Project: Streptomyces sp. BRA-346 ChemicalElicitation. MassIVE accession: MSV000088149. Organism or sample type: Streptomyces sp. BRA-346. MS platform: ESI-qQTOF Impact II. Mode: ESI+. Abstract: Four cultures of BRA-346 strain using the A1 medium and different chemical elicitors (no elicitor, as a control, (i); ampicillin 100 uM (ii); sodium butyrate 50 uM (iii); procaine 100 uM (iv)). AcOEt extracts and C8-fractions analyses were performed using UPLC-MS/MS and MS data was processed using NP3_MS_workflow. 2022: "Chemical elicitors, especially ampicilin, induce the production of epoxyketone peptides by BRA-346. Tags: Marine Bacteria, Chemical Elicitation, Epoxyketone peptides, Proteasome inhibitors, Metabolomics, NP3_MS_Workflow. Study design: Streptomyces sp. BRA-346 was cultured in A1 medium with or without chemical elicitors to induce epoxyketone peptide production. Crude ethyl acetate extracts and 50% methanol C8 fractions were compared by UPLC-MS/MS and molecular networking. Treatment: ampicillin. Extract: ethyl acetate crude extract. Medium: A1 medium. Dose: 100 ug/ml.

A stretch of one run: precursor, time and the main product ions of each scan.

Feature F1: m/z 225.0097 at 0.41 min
# >70%
155.0229, 165.0068, 183.0181
# 30-70%
137.0122, 146.9963
# 10-30%
103.0064, 119.0014, 139.9994, 157.0209, 166.0080, 184.0189, 185.0159
# <10%
79.0214, 87.9830, 103.9789, 121.9885, 156.0232, 167.0052

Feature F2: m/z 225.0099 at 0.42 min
# >70%
155.0220, 165.0065, 183.0169
# 30-70%
119.0011, 137.0115, 146.9960
# 10-30%
103.0062, 139.9986, 156.0229, 166.0071, 184.0178, 185.0144
# <10%
79.0219, 87.9833, 103.9774, 105.0037, 121.9878, 138.0131, 148.9934, 157.0198, 167.0033, 188.0225

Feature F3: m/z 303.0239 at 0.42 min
# >70%
165.0066, 225.0098
# 30-70%
103.0060, 119.0010, 137.0116, 146.9959, 155.0224, 183.0169
# 10-30%
226.0114, 227.0070
# <10%
87.9829, 138.0137, 139.0090, 156.0236, 157.0198, 166.0081, 167.0038, 184.0184, 185.0141, 243.0208

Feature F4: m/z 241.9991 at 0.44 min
# >70%
218.9839
# 30-70%
162.9936
# 10-30%
84.9605, 102.9705, 153.0091, 163.9951, 180.9829, 182.9643, 200.9729, 219.9847, 220.9822
# <10%
108.9610, 120.9807, 126.9739, 144.9843, 154.0107, 164.9933, 190.9906, 198.9952

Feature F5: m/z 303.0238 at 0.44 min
# >70%
165.0066, 225.0096
# 30-70%
103.0064, 119.0012, 137.0119, 146.9961, 155.0226, 183.0173
# 10-30%
218.9840, 226.0114, 227.0073, 278.9870
# <10%
120.0026, 138.0128, 139.0093, 156.0233, 157.0203, 162.9936, 166.0075, 167.0047, 184.0183, 185.0138, 190.9884, 219.9851, 220.9825, 279.9896, 280.9844

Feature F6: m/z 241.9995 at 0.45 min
# >70%
218.9839
# 30-70%
162.9935
# 10-30%
84.9600, 153.0098, 200.9732, 219.9848, 220.9810
# <10%
102.9700, 105.0035, 108.9631, 126.9741, 134.9990, 144.9859, 154.0106, 155.0088, 163.9968, 184.9585, 190.9881

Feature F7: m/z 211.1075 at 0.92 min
# >70%
152.0709
# 30-70%
134.0603
# 10-30%
211.1082
# <10%
106.0653, 124.0754, 140.0710, 153.0744

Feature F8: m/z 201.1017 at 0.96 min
# >70%
130.0655, 201.1024
# 10-30%
131.0692, 142.0635, 158.0845, 159.0921
# <10%
115.0555, 143.0729, 156.0708

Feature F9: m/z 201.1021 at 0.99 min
# >70%
130.0655, 201.1022
# 10-30%
158.0839, 159.0922
# <10%
103.0561, 115.0569, 131.0692, 142.0662, 143.0716

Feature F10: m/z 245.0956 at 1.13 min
# >70%
181.0971
# 10-30%
70.0654, 125.0715, 169.0984, 186.9275
# <10%
168.9175, 182.1003

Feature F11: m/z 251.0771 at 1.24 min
# >70%
137.0458
# 30-70%
81.0450, 223.1550
# 10-30%
110.0348, 122.0713, 123.0788, 124.0869
# <10%
110.0719, 119.0353, 134.0950

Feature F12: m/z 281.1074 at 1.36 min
# >70%
123.0794
# 30-70%
281.1064
# 10-30%
82.0519, 122.0713
# <10%
81.0442, 165.0787, 204.0393

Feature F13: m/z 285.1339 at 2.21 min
# >70%
110.0715, 285.1334
# 30-70%
82.0531
# 10-30%
83.0613, 93.0452, 120.0811, 166.0609, 257.1387
# <10%
81.0444, 84.0638, 103.0562, 121.0857, 212.1183

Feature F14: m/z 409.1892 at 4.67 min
# >70%
110.0710, 123.0784
# 30-70%
124.0860, 409.1882
# 10-30%
122.0716
# <10%
115.0193, 125.0869, 137.0802, 144.0484, 232.0605, 278.0677, 282.1154

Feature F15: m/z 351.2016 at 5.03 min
# >70%
351.2008
# 30-70%
81.0444
# 10-30%
122.0709, 165.0753
# <10%
123.0778, 207.1547, 212.8969, 273.9249, 321.1946

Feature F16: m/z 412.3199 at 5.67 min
# >70%
412.3197
# 10-30%
98.0959

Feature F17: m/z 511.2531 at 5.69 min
# >70%
169.0752, 511.2525
# 10-30%
241.0951
# <10%
156.1012, 168.0687, 170.0806, 182.0843

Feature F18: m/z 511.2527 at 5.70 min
# >70%
169.0749, 511.2527
# <10%
100.0392, 168.0674, 170.0786, 182.0845, 241.0970, 242.1016

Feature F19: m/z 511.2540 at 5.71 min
# >70%
511.2532
# 30-70%
169.0751
# 10-30%
241.0958
# <10%
100.0376, 130.0860, 156.0998, 168.0680, 170.0783, 182.0819

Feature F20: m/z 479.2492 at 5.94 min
# >70%
132.0438, 149.0707
# 10-30%
150.0547
# <10%
133.0486, 150.0732, 156.1004, 158.0829, 295.1639

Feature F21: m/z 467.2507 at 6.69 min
# >70%
224.1040
# 30-70%
116.1065
# 10-30%
226.1009
# <10%
225.1087, 226.1433, 244.1530, 311.1348

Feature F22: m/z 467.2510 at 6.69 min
# >70%
224.1035
# 30-70%
116.1066
# 10-30%
226.1009
# <10%
60.0455, 225.1073, 226.1438, 244.1530, 311.1369

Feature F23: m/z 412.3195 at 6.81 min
# >70%
412.3199
# 10-30%
98.0958

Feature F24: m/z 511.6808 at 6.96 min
# >70%
160.0417
# 30-70%
106.0646
# 10-30%
114.0363
# <10%
128.0537, 161.0449, 173.0689, 174.0565, 324.1376, 333.0892

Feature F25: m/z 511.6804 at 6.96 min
# >70%
160.0421
# 30-70%
106.0653
# 10-30%
114.0369, 333.0907
# <10%
161.0444, 174.0573, 201.0656, 324.1356

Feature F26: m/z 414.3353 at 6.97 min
# >70%
414.3348
# 10-30%
98.0961

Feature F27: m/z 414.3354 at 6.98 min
# >70%
414.3349
# 10-30%
98.0957
# <10%
96.0437

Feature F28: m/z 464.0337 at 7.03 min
# >70%
404.0307
# 30-70%
134.9558
# 10-30%
116.0514, 152.9666, 262.0929, 280.1010, 322.0569, 386.0228, 405.0320
# <10%
135.9565, 150.9504, 170.0274, 180.0485, 387.0244, 403.0327, 406.0291

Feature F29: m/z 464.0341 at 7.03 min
# >70%
404.0302
# 10-30%
116.0518, 134.9564, 152.9659, 262.0909, 280.1014, 322.0590, 386.0202
# <10%
133.9590, 150.9488, 168.9602, 180.0467, 403.0336, 405.0317, 406.0274

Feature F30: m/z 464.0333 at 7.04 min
# >70%
404.0298
# 30-70%
134.9555
# 10-30%
116.0525, 152.9662, 168.9613, 180.0476, 262.0917, 280.1017, 322.0579, 386.0213, 405.0333
# <10%
150.9507, 170.0265, 172.1170, 178.0297, 202.0880, 403.0345, 406.0302

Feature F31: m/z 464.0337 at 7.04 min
# >70%
404.0296
# 10-30%
134.9558, 152.9662, 262.0910, 280.1029, 322.0590, 386.0176, 405.0321
# <10%
116.0533, 168.9621, 170.0257, 180.0468, 309.1198, 403.0349, 406.0277

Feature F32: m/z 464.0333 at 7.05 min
# >70%
404.0304
# 30-70%
134.9557, 152.9665
# 10-30%
116.0521, 180.0457, 262.0909, 280.1016, 322.0583, 386.0208, 405.0321, 406.0267
# <10%
133.9607, 150.9494, 152.0172, 168.9618, 170.0268, 184.0789, 202.0882, 309.1204, 403.0363

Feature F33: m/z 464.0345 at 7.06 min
# >70%
404.0298
# 30-70%
134.9560, 152.9661
# 10-30%
116.0526, 168.9604, 180.0471, 262.0909, 280.1009, 386.0235
# <10%
133.9595, 150.9503, 152.0131, 170.0268, 172.1132, 322.0616, 387.0269, 403.0317, 405.0392, 406.0244

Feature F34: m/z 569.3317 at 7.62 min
# >70%
569.3312
# 30-70%
169.0751
# <10%
114.0567, 132.0646, 170.0781, 551.3228

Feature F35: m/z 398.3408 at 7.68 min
# >70%
398.3410
# 10-30%
98.0959

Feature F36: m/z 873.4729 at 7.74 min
# >70%
419.2301, 437.2405
# 30-70%
401.2193, 421.2277
# 10-30%
168.0416, 196.1326, 214.1431, 224.1040, 402.2226, 403.2170, 420.2331, 438.2437, 439.2384
# <10%
170.0391, 213.1587, 440.2407

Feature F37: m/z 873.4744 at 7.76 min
# >70%
419.2295, 437.2399
# 30-70%
401.2189
# 10-30%
168.0412, 196.1321, 214.1429, 224.1035, 402.2220, 403.2167, 420.2326, 421.2273, 438.2434, 439.2378
# <10%
170.0385, 213.1588

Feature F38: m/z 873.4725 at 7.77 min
# >70%
419.2291, 437.2397
# 30-70%
401.2188
# 10-30%
168.0411, 196.1324, 214.1429, 224.1039, 420.2325, 421.2269, 438.2431, 439.2373
# <10%
402.2233, 403.2166

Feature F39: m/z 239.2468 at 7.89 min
# >70%
239.2468
# 10-30%
157.1705
# <10%
101.1054

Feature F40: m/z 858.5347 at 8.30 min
# >70%
172.0958
# 30-70%
240.1579
# 10-30%
113.0588, 302.1582
# <10%
95.0486, 131.0694, 173.0990

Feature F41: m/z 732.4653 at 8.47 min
# >70%
172.0960
# 10-30%
113.0589, 241.1422
# <10%
95.0482, 173.0994

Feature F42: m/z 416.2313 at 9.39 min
# >70%
416.2314
# 30-70%
295.1425
# 10-30%
279.1083, 280.1184
# <10%
107.0861, 278.1360, 296.1467

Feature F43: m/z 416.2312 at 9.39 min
# >70%
416.2320
# 10-30%
295.1433
# <10%
133.0689, 162.0927, 279.1132, 280.1192, 296.1450, 400.1764, 401.2202

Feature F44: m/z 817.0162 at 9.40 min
# >70%
502.2969
# 30-70%
266.2467, 294.2413, 409.3045
# 10-30%
365.2788, 503.3011
# <10%
70.0651, 295.2439, 410.3073

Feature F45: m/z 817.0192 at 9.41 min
# >70%
409.3045, 502.2969
# 30-70%
266.2467, 294.2411
# 10-30%
70.0647, 365.2785, 410.3068, 503.3005
# <10%
172.0955, 267.2504, 295.2469

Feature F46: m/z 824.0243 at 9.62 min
# >70%
502.2967
# 30-70%
280.2625, 308.2571, 423.3210
# 10-30%
379.2946, 424.3238, 503.2988
# <10%
70.0648, 309.2602

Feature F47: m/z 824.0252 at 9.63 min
# >70%
502.2961
# 30-70%
308.2570, 423.3200
# 10-30%
280.2621, 379.2935, 503.2997
# <10%
309.2602, 424.3240

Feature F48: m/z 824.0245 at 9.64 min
# >70%
502.2965
# 30-70%
308.2570, 423.3204
# 10-30%
280.2617, 379.2938, 503.2994
# <10%
70.0648, 309.2604, 424.3243

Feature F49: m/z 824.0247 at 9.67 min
# >70%
502.2953
# 30-70%
280.2621, 308.2573, 423.3192
# 10-30%
379.2932, 503.2982
# <10%
70.0646, 281.2664, 309.2603, 424.3235

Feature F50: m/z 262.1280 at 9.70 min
# >70%
116.0518, 172.1142
# 30-70%
164.0518, 206.0979
# 10-30%
124.0210
# <10%
57.0694, 80.0487, 83.0835, 117.0561, 149.0278, 173.1184

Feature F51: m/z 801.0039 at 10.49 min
# >70%
395.2888
# 30-70%
252.2306, 280.2254
# 10-30%
351.2624, 396.2920, 409.3043, 801.0031
# <10%
70.0648, 266.2461, 281.2289, 294.2410, 502.2959
